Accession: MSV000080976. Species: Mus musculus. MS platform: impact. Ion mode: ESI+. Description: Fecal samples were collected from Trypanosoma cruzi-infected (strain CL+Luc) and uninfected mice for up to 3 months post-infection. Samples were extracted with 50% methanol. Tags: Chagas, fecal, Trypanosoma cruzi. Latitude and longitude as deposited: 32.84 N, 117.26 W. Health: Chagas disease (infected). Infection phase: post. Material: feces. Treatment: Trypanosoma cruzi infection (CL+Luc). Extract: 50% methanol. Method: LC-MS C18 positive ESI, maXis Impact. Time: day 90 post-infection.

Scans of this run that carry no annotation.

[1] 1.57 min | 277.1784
* 100.081:18
* 118.091:15
* 136.079:15
* 168.930:10
* 198.935:17
* 216.945:22
* 234.956:100
* 235.957:12
* 236.952:7
* 252.967:18

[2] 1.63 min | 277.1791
* 100.081:17
* 118.091:14
* 136.080:18
* 168.929:9
* 186.942:9
* 198.935:21
* 216.944:36
* 234.956:100
* 235.955:13
* 252.968:18

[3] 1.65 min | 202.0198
* 118.070:29
* 140.963:31
* 143.077:26
* 146.068:26
* 150.958:18
* 158.974:59
* 167.053:31
* 174.989:27
* 176.985:100
* 194.992:21

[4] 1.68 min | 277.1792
* 91.060:5
* 100.082:23
* 118.090:11
* 136.080:26
* 198.934:24
* 216.945:38
* 234.955:100
* 235.954:13
* 236.953:10
* 252.965:17

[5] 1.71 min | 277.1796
* 100.082:18
* 116.076:11
* 118.091:16
* 136.081:27
* 198.935:15
* 216.944:17
* 234.957:100
* 235.956:12
* 236.951:8
* 252.966:17

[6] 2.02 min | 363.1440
* 86.040:11
* 176.074:13
* 185.168:7
* 260.105:27
* 276.101:11
* 278.115:35
* 304.095:100
* 305.096:7
* 337.207:14
* 338.917:12

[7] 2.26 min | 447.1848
* 84.052:5
* 299.119:8
* 317.126:15
* 318.126:6
* 429.179:12
* 447.185:100

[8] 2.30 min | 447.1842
* 156.081:4
* 317.123:15
* 429.176:7
* 447.188:100

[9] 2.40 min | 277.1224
* 84.087:6
* 144.085:6
* 168.086:12
* 186.095:7
* 198.932:15
* 216.945:26
* 234.955:100
* 235.957:17
* 236.957:8
* 252.965:15

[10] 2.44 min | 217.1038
* 84.965:10
* 98.980:6
* 143.077:9
* 144.085:100
* 145.092:7
* 154.126:13
* 155.067:10
* 169.079:6
* 194.946:6
* 198.937:6

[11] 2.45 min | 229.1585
* 70.071:34
* 72.087:17
* 84.086:5
* 86.102:54
* 116.076:100
* 117.077:5
* 123.048:7
* 149.064:7
* 156.976:3
* 174.988:4

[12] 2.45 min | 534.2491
* 88.081:20
* 116.077:12
* 118.089:7
* 132.106:20
* 156.106:7
* 174.117:100
* 175.120:15
* 320.172:32
* 321.176:7
* 496.205:21

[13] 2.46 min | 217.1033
* 74.031:7
* 130.070:5
* 143.078:13
* 144.085:100
* 145.088:12
* 154.128:10
* 169.079:7
* 180.925:6
* 198.934:7

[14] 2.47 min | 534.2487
* 74.066:10
* 88.082:13
* 116.076:21
* 118.091:24
* 132.107:12
* 142.088:12
* 174.117:100
* 175.119:12
* 320.173:25
* 496.207:23

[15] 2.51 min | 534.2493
* 74.066:9
* 88.081:9
* 116.076:12
* 118.091:34
* 132.106:9
* 156.107:11
* 174.117:100
* 175.120:8
* 320.174:20
* 496.203:15

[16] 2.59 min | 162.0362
* 89.044:28
* 91.062:9
* 107.056:13
* 115.047:10
* 116.054:100
* 117.056:7
* 133.055:11
* 134.065:24
* 143.041:17
* 144.049:57

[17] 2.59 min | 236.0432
* 146.065:11
* 147.050:10
* 162.060:100
* 163.062:12
* 164.074:15
* 198.936:18
* 202.020:20
* 208.067:11
* 218.017:16
* 220.031:22

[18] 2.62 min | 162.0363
* 89.044:33
* 105.051:7
* 107.053:9
* 116.054:100
* 117.060:12
* 133.058:13
* 134.065:37
* 144.049:64
* 145.053:12
* 146.065:8

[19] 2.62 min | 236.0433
* 116.052:10
* 134.065:12
* 144.050:12
* 162.059:100
* 163.064:13
* 164.076:12
* 202.023:11
* 216.945:8
* 218.016:12
* 220.031:15

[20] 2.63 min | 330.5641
* 162.059:100
* 163.062:8
* 202.022:12
* 208.064:15
* 220.032:12
* 238.042:11
* 246.012:13
* 256.054:7
* 264.022:26
* 282.032:39

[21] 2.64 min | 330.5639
* 162.059:100
* 163.063:8
* 202.022:12
* 208.065:17
* 220.031:12
* 238.042:14
* 246.011:15
* 256.052:8
* 264.021:27
* 282.032:36

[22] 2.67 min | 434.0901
* 162.060:77
* 163.062:9
* 190.053:6
* 208.064:32
* 209.067:5
* 230.046:100
* 246.010:10
* 264.022:24
* 282.031:36
* 300.043:5

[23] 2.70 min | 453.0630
* 162.061:33
* 208.066:15
* 238.041:17
* 246.011:28
* 264.021:70
* 273.030:16
* 282.032:100
* 283.032:16
* 300.043:14
* 453.063:12

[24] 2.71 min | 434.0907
* 162.060:51
* 163.061:7
* 190.055:6
* 208.064:25
* 230.047:100
* 231.049:5
* 246.011:12
* 264.022:18
* 282.033:18
* 283.036:6

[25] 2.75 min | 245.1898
* 84.086:11
* 86.102:100
* 134.064:12
* 144.050:16
* 162.060:60
* 192.036:15
* 202.020:10
* 210.047:14
* 220.034:11
* 238.041:13

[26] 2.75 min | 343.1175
* 120.085:7
* 147.060:7
* 161.049:9
* 162.060:16
* 165.070:9
* 178.076:100
* 179.079:13
* 187.042:9
* 296.107:9
* 300.017:11

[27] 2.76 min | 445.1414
* 132.055:13
* 142.093:7
* 149.081:7
* 159.066:10
* 162.060:7
* 175.057:10
* 184.102:13
* 261.130:34
* 347.166:100
* 348.169:20

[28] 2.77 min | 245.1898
* 69.077:7
* 84.087:12
* 86.102:100
* 144.049:8
* 146.067:6
* 155.124:10
* 162.059:18
* 174.026:8
* 202.018:6
* 218.017:8

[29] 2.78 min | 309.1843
* 98.065:8
* 107.055:80
* 108.057:8
* 116.075:26
* 126.096:22
* 149.064:16
* 206.122:100
* 207.123:13
* 292.158:78
* 293.161:10

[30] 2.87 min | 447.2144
* 117.038:3
* 129.105:3
* 145.033:24
* 146.035:4
* 149.066:3
* 175.045:11
* 177.059:100
* 178.076:31
* 297.111:3
* 311.095:7
